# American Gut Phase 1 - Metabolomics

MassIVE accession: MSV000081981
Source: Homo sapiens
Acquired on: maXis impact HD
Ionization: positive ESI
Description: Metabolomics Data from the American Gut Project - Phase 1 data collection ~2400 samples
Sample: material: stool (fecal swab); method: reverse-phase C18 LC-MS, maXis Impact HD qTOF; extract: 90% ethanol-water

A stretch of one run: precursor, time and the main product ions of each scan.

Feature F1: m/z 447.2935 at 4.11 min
111.0076 8
119.0830 6
135.0223 10
139.1127 11
166.0823 6
175.1368 7
192.8857 9
197.0944 10
206.0916 8
230.1160 9
255.0952 7
255.2017 8
271.1301 8
277.1644 7
281.1579 8
299.2057 7
300.0588 8
301.0607 7
307.1649 9
322.0993 8
329.1636 8
359.1718 13
380.2411 8
381.8654 6
387.0946 7
396.9597 11
423.2068 7
427.2349 7
428.2681 6
428.3094 22
429.0846 6
429.3191 15
430.3325 40
443.1516 6
445.2366 12
447.2922 100

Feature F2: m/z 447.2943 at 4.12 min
80.0213 3
81.0317 2
89.0621 3
123.0423 2
145.0945 3
156.9928 2
158.1020 3
163.1054 2
167.0532 2
175.1145 2
180.0973 2
188.1021 2
221.1351 2
238.1416 2
241.1778 2
279.1574 3
291.1142 2
299.2371 2
314.9107 2
331.2092 2
340.0772 2
343.2097 3
353.2421 2
360.2165 2
367.2271 3
373.2201 3
381.1905 3
389.2557 2
405.2561 2
428.3185 13
429.3183 5
430.2787 2
430.3266 16
432.3372 3
445.2316 3
447.2918 100

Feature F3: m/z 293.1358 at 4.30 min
111.0782 8
135.1169 7
141.0672 10
148.8952 8
155.1389 8
165.1279 8
184.0905 5
205.0290 7
227.9596 5
232.1626 7
233.1165 7
234.1189 5
238.0214 10
245.8767 7
261.1512 6
265.0411 6
265.0938 7
265.1409 6
291.1113 5
293.1320 100

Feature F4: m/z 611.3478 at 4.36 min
89.0585 22
121.0996 6
124.0786 13
126.0890 12
133.0824 22
150.0923 41
168.1009 91
169.0994 15
202.0816 7
233.0741 8
233.1665 16
243.1510 7
275.1768 8
285.1166 14
293.1832 100
294.1918 14
295.1506 7
298.1684 7
301.1505 15
302.1653 7
305.1364 7
311.1445 7
392.7603 9
398.0838 7
411.1995 9
454.1750 6
491.2216 7
531.2776 8
549.8002 7
555.0410 8
565.2836 6
594.3256 12
607.6924 9
607.9296 8
609.3640 12
611.3456 51

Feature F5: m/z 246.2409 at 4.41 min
125.0913 10
126.0902 6
144.0891 8
153.0035 4
189.1296 6
191.8068 13
198.9902 4
228.2355 6
244.0883 5
246.2446 100

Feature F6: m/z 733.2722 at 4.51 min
102.0487 9
103.0733 12
117.0735 8
133.0821 23
147.1156 10
175.1126 7
194.0525 9
194.1068 8
220.0049 9
230.0857 7
230.1413 8
237.1576 7
264.1176 8
295.1575 9
308.7173 8
319.1077 9
354.9599 7
386.1066 7
387.0955 7
404.9195 8
409.2801 12
412.9395 8
437.0104 8
481.2483 7
485.3020 7
499.2072 11
499.2620 9
528.2702 7
567.2308 8
568.4009 8
621.4150 7
679.2750 8
705.0939 7
723.3353 13
729.4631 10
733.2729 100

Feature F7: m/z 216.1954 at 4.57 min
81.9179 6
84.9602 4
117.0652 3
156.1745 3
159.0208 4
174.1836 100
175.1916 7
190.9206 5
198.1790 7
198.1959 9
216.1970 64

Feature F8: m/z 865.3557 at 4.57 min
89.0422 9
177.1031 8
184.1684 7
189.0620 7
189.1356 8
195.0361 8
207.1257 14
221.1412 7
226.1131 7
244.1401 8
254.1392 8
263.9957 8
269.1572 8
278.9020 8
355.2362 8
359.0886 9
385.0888 10
386.0950 18
387.0909 8
429.1425 8
430.1175 15
453.2850 8
463.2494 9
471.1770 7
486.2845 8
487.2831 8
489.1740 7
491.2162 9
529.5771 7
592.3647 8
669.2350 8
729.7319 11
768.7898 7
845.3474 8
861.3880 13
865.3464 100

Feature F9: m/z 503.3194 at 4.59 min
81.0630 9
91.0780 10
95.0721 12
98.0567 9
99.0427 9
131.0914 12
143.0849 7
145.1011 19
153.0959 10
159.0741 9
159.1333 9
177.0913 9
182.1615 8
201.1259 12
219.1373 10
221.1411 12
222.1351 9
225.0863 7
231.1167 9
234.1062 9
264.1649 10
281.1901 8
309.1750 7
317.2575 10
328.1803 7
388.1450 8
409.2886 11
414.7464 9
429.2848 8
441.1566 9
484.3555 11
486.1946 8
500.2668 13
501.2475 11
501.3044 13
503.3169 100

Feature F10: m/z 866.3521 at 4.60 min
89.0564 14
115.0569 12
130.0616 15
164.0073 13
199.1483 11
207.0596 11
215.0297 17
241.1777 13
243.1208 12
249.1566 13
344.2114 14
357.2207 13
370.1997 12
381.0534 23
384.2198 12
404.1275 14
469.2374 10
478.1851 11
533.1740 10
586.1590 11
590.3127 11
601.0542 11
609.2291 12
610.9973 17
629.2385 12
630.5430 12
653.8643 13
684.4086 11
695.2412 13
769.9721 11
774.6817 12
799.1567 11
825.9409 13
853.3212 12
862.3891 19
866.3435 100

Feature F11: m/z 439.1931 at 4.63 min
95.0509 6
98.0624 5
119.0904 5
120.0799 5
135.0919 5
137.0914 4
141.0733 5
150.0859 5
151.0746 4
157.0981 4
175.1071 6
179.1508 6
199.1211 6
222.9916 6
226.9726 4
231.2889 6
239.1533 8
245.1909 6
259.1313 7
261.1583 5
265.0266 7
267.1538 4
291.2040 5
319.1468 7
320.1657 7
322.1776 4
323.1853 5
363.1317 4
379.1827 9
380.1842 4
405.2772 8
409.2494 5
418.1280 6
437.0958 4
437.2923 9
439.1943 100

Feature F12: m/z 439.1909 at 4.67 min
87.0459 5
89.0498 6
117.0707 5
119.0856 5
129.1348 5
133.0931 6
137.1357 5
151.0946 5
159.1138 5
177.1324 5
178.1346 7
179.9686 4
189.1290 4
194.0904 4
199.1116 5
219.1167 5
240.2012 7
259.1245 5
282.2035 5
291.1751 5
313.2145 5
319.0184 4
319.1556 11
378.1638 5
379.1721 16
380.2103 5
396.9482 5
411.1279 5
424.2484 4
425.1889 4
425.3411 4
432.1910 6
436.9642 4
437.2468 5
437.3069 8
439.1966 100

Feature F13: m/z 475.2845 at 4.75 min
81.0692 13
99.0828 21
113.0595 7
134.0893 10
147.1065 7
159.1156 7
161.1278 7
170.0880 16
173.0957 11
175.1088 8
179.1499 8
183.1135 8
207.0648 7
215.1472 9
220.1276 10
233.2208 12
237.1495 13
273.1451 8
293.2044 9
296.8654 8
302.1873 8
341.1727 7
347.1182 8
355.1918 8
374.1190 8
395.1087 9
399.1941 7
424.1566 13
427.1571 7
429.2729 7
430.2769 7
455.3209 8
471.9402 7
472.3456 22
473.3447 19
475.2888 100

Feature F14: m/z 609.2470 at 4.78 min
89.0599 10
119.0729 14
126.0962 9
145.1005 15
157.0975 8
216.1020 11
254.1907 9
279.1830 8
286.0951 10
295.1852 8
296.1357 10
311.1956 8
330.0882 8
341.1721 9
369.1540 9
381.1324 8
413.2507 11
454.7220 11
473.2509 9
485.2724 8
489.1113 11
489.2188 20
491.2192 9
493.3015 11
517.7379 8
525.0024 8
541.3241 8
549.2303 25
549.3055 10
561.1542 9
561.7368 17
568.7693 8
577.3355 11
606.8290 14
607.3212 9
609.2552 100

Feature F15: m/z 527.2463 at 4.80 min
87.0427 8
91.0577 9
99.0428 15
119.0723 9
131.0827 16
140.0668 9
144.1107 10
149.0934 9
161.1263 9
203.1053 9
203.1376 15
221.1388 8
238.1384 9
254.1380 11
263.1634 11
265.8575 9
275.0329 10
278.1435 9
278.1665 13
293.1855 8
311.2207 11
341.1597 9
347.1928 9
390.2219 10
405.1849 16
420.1292 9
424.1681 9
465.2075 19
466.2155 19
491.3359 11
501.3060 9
504.3106 10
508.2378 9
525.2314 100
525.3847 9
527.2474 40

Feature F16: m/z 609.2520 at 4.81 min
89.0593 21
90.0623 8
133.0834 39
146.0935 12
149.8985 10
161.1361 9
167.0839 9
171.1182 11
182.1611 8
190.1205 8
218.0991 8
233.1341 8
245.1549 13
249.0540 9
254.1894 16
264.1205 9
277.2334 12
283.1750 9
290.1330 17
329.0554 9
338.2053 9
367.2684 9
408.2393 8
489.2184 9
497.0199 10
543.0239 10
549.2418 41
551.0599 8
553.2231 8
566.6829 12
590.3655 10
606.2656 11
606.3326 12
606.4194 13
607.3812 14
609.2549 100

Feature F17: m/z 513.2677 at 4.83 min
89.0597 7
98.9742 8
107.0831 10
124.0776 10
137.0988 9
163.0828 14
164.1141 8
216.0695 8
230.0493 8
231.0956 7
249.1216 8
274.1295 8
283.1922 13
301.1829 8
315.2077 8
331.1861 9
345.2093 7
349.1969 7
363.1782 8
364.8534 11
365.3099 8
399.1919 9
423.2830 9
425.2000 11
443.2076 9
457.2404 8
461.1556 7
461.2234 30
472.2589 11
478.2822 8
484.9876 9
491.1917 10
506.2533 8
511.2380 22
511.3286 28
513.2665 100

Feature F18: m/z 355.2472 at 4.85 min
80.9469 3
113.9609 4
115.0539 3
121.1005 5
137.1284 5
149.1404 5
159.1076 4
161.1301 4
169.1630 4
171.1147 4
181.0520 6
181.0808 7
185.1905 3
187.0276 4
206.2018 3
222.1651 5
223.1466 4
235.0765 4
241.0750 3
243.1146 7
253.0782 4
253.1818 3
267.8796 3
283.1574 4
291.2834 3
295.0705 3
295.1703 4
308.8816 2
315.2858 5
325.0082 4
337.1885 3
337.2346 2
353.2191 3
355.2457 100

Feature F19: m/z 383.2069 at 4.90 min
84.9581 9
87.0453 10
94.0742 9
105.0676 7
117.0711 10
121.1049 9
123.1137 9
145.1021 9
171.0084 9
173.0963 8
175.0354 8
177.1026 8
185.0355 9
203.1422 8
215.1563 8
252.1755 13
261.1472 22
262.1551 8
263.0561 11
284.2399 10
289.9990 10
303.1986 9
304.1348 7
304.2293 11
321.1642 9
321.2072 9
323.1562 16
343.1341 8
349.1622 15
355.1790 9
363.2888 19
364.3167 9
367.3367 9
381.1908 100
381.2713 10
381.3139 24

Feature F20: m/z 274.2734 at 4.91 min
87.1003 11
101.0584 8
163.1496 11
229.9886 13
243.9270 12
255.1987 13
256.2682 16
259.1577 14
274.2756 100

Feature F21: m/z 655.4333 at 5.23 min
98.9834 14
133.1017 2
135.1179 2
145.1002 6
147.1176 7
148.1177 5
149.1318 3
161.1316 2
163.1113 2
165.1260 2
173.1306 4
197.1320 3
199.1475 7
201.1618 2
211.1484 3
213.1632 2
229.1572 3
243.1353 2
265.1971 2
267.1708 5
307.2433 8
317.2334 2
325.2527 55
326.2549 11
335.2361 10
343.1390 3
353.2477 19
354.2507 3
357.1465 3
371.2576 100
372.2618 28
373.2659 8
389.2682 51
390.2696 15
653.2809 4
655.4351 15

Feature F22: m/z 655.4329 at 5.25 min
98.9844 9
133.0858 4
147.1159 7
169.1011 2
171.1139 2
177.1071 2
185.1350 2
199.1484 3
215.1463 2
221.1405 2
231.1672 2
243.1433 3
267.1705 6
267.1993 2
268.1788 2
307.2433 3
308.2478 2
325.2070 2
325.2509 32
326.2546 7
335.2319 3
343.1292 3
344.1334 2
353.2469 13
354.2500 2
357.1458 4
371.2158 3
371.2570 100
372.2587 21
373.2653 3
389.2675 57
390.2758 17
391.2873 4
461.1863 2
653.2847 6
655.4318 23

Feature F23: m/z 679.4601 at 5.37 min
89.0564 1
131.0706 1
177.1484 2
196.1212 1
202.0584 2
204.0851 2
208.1444 1
217.1696 1
271.1541 1
275.1559 1
281.7907 2
286.1913 1
287.1795 1
307.1725 1
321.1562 2
335.1567 4
387.1335 2
387.2026 2
423.1825 1
455.3115 1
502.6546 1
513.3093 2
521.0740 1
528.9568 1
537.2933 1
549.0452 1
559.2894 2
636.3599 1
639.3067 1
643.4086 2
675.8243 1
676.5043 2
677.2917 2
677.3419 2
677.4536 2
679.4642 100

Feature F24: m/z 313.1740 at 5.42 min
81.0691 75
83.0477 51
85.0883 78
91.0551 100
92.0562 55
105.0677 82
121.0613 51
128.0633 51
131.0580 60
131.0844 33
135.0813 33
146.9869 38
151.1513 42
153.1261 38
159.0075 38
167.0080 36
167.0671 42
171.0148 62
172.0197 47
173.0457 47
177.0198 40
199.0421 78
205.1862 42
217.1207 69
225.1632 56
229.0033 56
231.1390 58
235.0507 51
240.1735 36
259.1342 56
259.2106 53
275.1947 33
295.1768 33
309.0604 65
311.2309 67

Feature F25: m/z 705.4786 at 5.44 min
135.1170 8
141.0706 3
143.0828 4
149.1263 5
161.1338 5
163.1505 4
175.1526 6
177.1141 3
181.1231 6
223.1524 4
225.1644 4
229.1983 4
234.1314 3
243.1694 3
243.2061 3
247.1668 4
261.1853 4
265.1977 4
275.1983 3
337.2556 6
339.2673 15
340.2832 3
343.2311 3
347.8230 3
355.2256 3
355.2651 21
356.2762 6
357.1493 10
357.2796 100
358.2437 5
358.2805 30
372.1792 3
373.2697 12
374.2821 5
375.2868 11
702.3911 4

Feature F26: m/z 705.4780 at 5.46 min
121.1010 8
131.0836 4
133.0889 5
159.0776 5
173.1287 5
183.1153 8
187.1502 5
195.1365 5
213.1579 6
215.1868 9
221.1502 4
227.1451 4
229.1564 5
235.1727 6
239.1878 4
243.1709 4
247.1703 4
259.1669 5
265.8965 4
273.2115 5
314.2174 4
319.2394 4
337.2498 7
338.2594 7
339.2625 9
340.2688 6
355.2649 54
356.2656 13
357.1446 6
357.2800 100
358.2812 32
373.2732 50
374.2757 12
375.2914 13
376.3012 5
539.2456 4

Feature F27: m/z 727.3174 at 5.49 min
95.0532 10
124.0827 6
145.1022 9
168.0338 6
169.0990 7
177.1113 7
181.0975 8
225.1252 6
225.1648 16
227.1806 7
243.1544 11
244.1515 7
285.1808 9
303.1404 7
337.2570 6
371.1605 12
413.2666 69
414.2705 21
415.2836 56
416.2866 8
433.2954 17
487.2328 8
488.2760 9
519.3441 6
547.3498 6
605.2893 11
607.2676 17
658.3756 6
665.3077 20
666.3171 9
667.3036 19
668.3012 13
724.3215 7
725.2670 8
725.3327 38
727.3206 100

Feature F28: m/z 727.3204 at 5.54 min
155.0891 5
158.1016 5
169.0952 5
183.1115 7
193.0790 5
197.1351 6
199.1310 6
203.1238 6
225.1663 16
253.2199 6
283.1402 6
283.2071 10
284.2108 6
291.1184 6
311.1492 5
366.2137 5
371.1570 7
371.2112 5
406.2345 9
413.2672 13
425.2304 7
485.2544 15
487.2310 8
529.3317 5
576.8248 5
605.3029 5
607.2690 14
662.0002 6
665.3168 44
666.3235 7
667.2950 27
669.2797 7
685.2767 6
724.3850 8
725.3374 100
727.3188 80

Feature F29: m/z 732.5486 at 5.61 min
115.0755 52
117.0916 38
131.0694 50
131.0880 36
155.0808 40
159.1192 45
163.1148 32
175.1321 34
189.1125 50
192.0727 33
199.1278 28
200.1252 33
211.1510 44
221.1357 61
233.1729 57
237.1615 28
281.0975 28
297.1848 75
310.2342 35
314.0922 29
349.2443 29
357.1992 46
371.1619 28
395.0493 28
397.1847 29
419.1750 45
435.1660 32
451.2717 29
455.2222 31
526.1677 37
583.8801 32
616.2554 32
715.5060 50
723.4224 29
730.4634 29
732.5578 100

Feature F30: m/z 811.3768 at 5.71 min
81.0686 6
129.0680 9
130.0763 7
131.0842 9
133.0931 7
143.0908 10
155.0865 6
157.1044 9
169.1015 12
171.1190 11
181.0316 6
188.0999 7
197.1306 10
201.1156 8
221.1413 8
251.1741 13
383.1566 6
397.2987 7
433.2666 6
448.1769 7
451.2382 9
453.2490 14
455.2817 6
483.3130 7
631.3060 10
682.4004 9
691.3270 10
693.3577 7
727.3525 9
732.5495 10
746.3507 7
751.3539 21
753.3406 10
809.3612 12
809.5081 8
811.3734 100

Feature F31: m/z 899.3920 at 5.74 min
91.0530 6
144.0792 9
151.0764 8
157.1022 7
158.1049 6
169.1013 10
177.1739 7
179.1068 11
181.0995 14
211.1479 6
213.1264 6
321.1855 7
371.1658 7
397.2313 10
405.3038 7
471.7553 7
477.2605 8
532.7379 8
586.7834 7
599.4465 7
717.3433 8
719.0720 9
742.4185 7
766.5225 8
792.4277 7
821.6118 7
837.3888 9
839.3990 29
839.9853 7
840.4254 7
843.4266 7
893.4173 6
895.3853 7
896.2216 9
897.4086 48
899.3934 100

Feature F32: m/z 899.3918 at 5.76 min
119.0918 5
133.0819 6
141.0676 7
153.0686 5
159.1007 5
177.1153 11
196.1250 5
198.1331 9
199.1505 5
258.1852 6
289.9259 6
325.1940 5
337.2145 6
353.1868 5
393.1569 7
441.2733 5
446.2309 5
457.2563 6
458.2324 6
537.3031 5
539.2762 6
615.3236 5
657.3271 8
659.2899 6
711.4441 5
720.3372 11
779.3269 7
836.3906 5
837.3223 5
837.3925 11
839.3658 20
840.3692 8
840.4107 7
896.3820 6
897.4178 47
899.3983 100

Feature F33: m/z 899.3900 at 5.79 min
134.1091 5
141.0664 8
145.0974 5
161.1068 5
170.1102 5
173.1406 6
202.1447 6
203.1347 5
221.1439 8
307.1649 5
335.2392 6
382.2424 6
391.2322 5
439.2421 8
554.6813 5
599.2807 5
623.2958 5
657.3101 9
688.8898 5
717.3547 5
720.5032 6
731.3924 6
736.5030 6
818.3976 8
819.3924 6
837.3842 7
838.3868 9
839.3895 16
840.3470 6
840.4162 7
894.9883 8
896.3959 5
896.4525 9
897.0040 6
897.4166 36
899.3934 100

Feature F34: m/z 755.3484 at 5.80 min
118.0899 6
133.0878 5
146.0928 7
168.1080 9
187.1523 5
197.1400 6
210.1219 5
253.2081 5
300.1904 6
327.3215 6
371.1639 7
395.2161 9
453.2605 6
455.2419 6
466.2802 6
494.2836 7
514.2920 6
515.2654 8
575.2789 16
601.8629 5
633.3221 6
635.3066 17
693.3558 12
694.3447 5
695.3315 23
696.3254 7
713.3271 6
731.3422 7
732.6841 5
745.4185 6
749.6323 5
751.3523 10
752.3596 17
752.7483 5
753.3647 84
755.3492 100

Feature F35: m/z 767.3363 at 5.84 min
89.0577 79
117.0699 39
118.0845 40
119.0894 34
131.0682 36
133.0833 31
155.0868 32
209.1314 39
251.1272 33
270.1643 32
321.0274 37
326.2356 41
327.2361 31
332.1821 31
333.0956 34
333.1911 34
347.2043 49
365.2166 32
366.2468 35
371.1674 33
373.7323 31
467.2404 73
477.8468 53
527.2585 95
567.3189 32
587.2745 65
611.7538 45
625.0719 67
647.3010 53
648.3353 53
651.7032 47
688.4930 39
705.3691 33
707.3181 100
763.0908 34
765.3949 36

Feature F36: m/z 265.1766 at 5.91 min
89.0567 8
136.9318 5
141.1595 6
149.0912 6
215.0174 6
247.2408 7
265.1794 100

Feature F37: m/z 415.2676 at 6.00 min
95.0814 13
107.0856 4
117.0688 6
134.1084 5
135.1156 10
144.0618 7
144.0923 8
147.0796 5
147.1001 6
153.1285 5
161.1297 6
162.0923 6
175.1564 11
177.1635 11
187.0686 5
196.0886 6
199.0423 4
199.1525 5
224.1678 5
232.0894 4
233.1748 5
257.7396 6
276.0818 4
280.2213 5
296.2267 7
297.1417 5
310.3105 4
341.2316 3
351.1114 4
357.2212 4
357.2642 7
395.3012 5
397.3101 5
399.3367 4
415.2634 100

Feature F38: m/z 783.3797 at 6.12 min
89.0581 15
124.0804 6
133.0846 5
169.1054 5
173.1382 5
177.1141 10
199.1269 7
225.1762 6
291.2378 9
310.1494 7
385.1807 7
441.2630 5
463.2004 5
481.2859 7
482.2917 11
483.2694 11
484.2833 7
541.3159 12
543.2943 5
601.3278 9
603.3115 8
640.1415 5
661.3481 10
663.3365 16
702.3792 5
721.3591 12
722.3889 7
723.3604 27
724.3505 15
779.3952 10
779.5113 11
780.3735 9
780.4653 5
781.0074 5
781.3964 68
783.3837 100

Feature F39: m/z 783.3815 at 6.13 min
89.0581 8
133.0857 22
157.0981 5
177.1114 6
209.1353 7
225.1659 5
248.2108 7
265.1648 5
404.1864 5
421.2679 5
479.2752 6
483.2653 9
525.3226 7
541.3124 5
543.2921 12
552.9774 5
601.3291 12
602.3392 8
605.3235 6
661.3455 6
663.3385 11
663.3596 13
721.3715 13
722.3920 9
723.3615 32
724.3748 10
725.1838 5
725.3632 6
759.3601 7
772.4410 5
778.1421 5
780.4063 8
781.2203 7
781.3976 99
781.5089 12
783.3811 100

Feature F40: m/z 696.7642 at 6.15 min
85.1002 28
87.0419 30
89.0582 76
131.0699 20
133.0858 52
144.0767 24
155.0984 12
166.0928 18
177.1116 54
221.1336 35
232.1341 12
247.2040 12
254.1430 12
255.2111 22
291.2318 21
292.2372 18
377.2440 21
397.2349 15
398.2358 12
407.2018 21
451.2322 18
457.2536 25
458.2581 15
517.2750 28
518.2842 13
577.2937 40
616.3380 12
635.3346 20
637.3185 100
638.3241 43
689.4344 15
693.3585 21
693.4570 14
694.7706 37
695.1114 42
696.7579 65
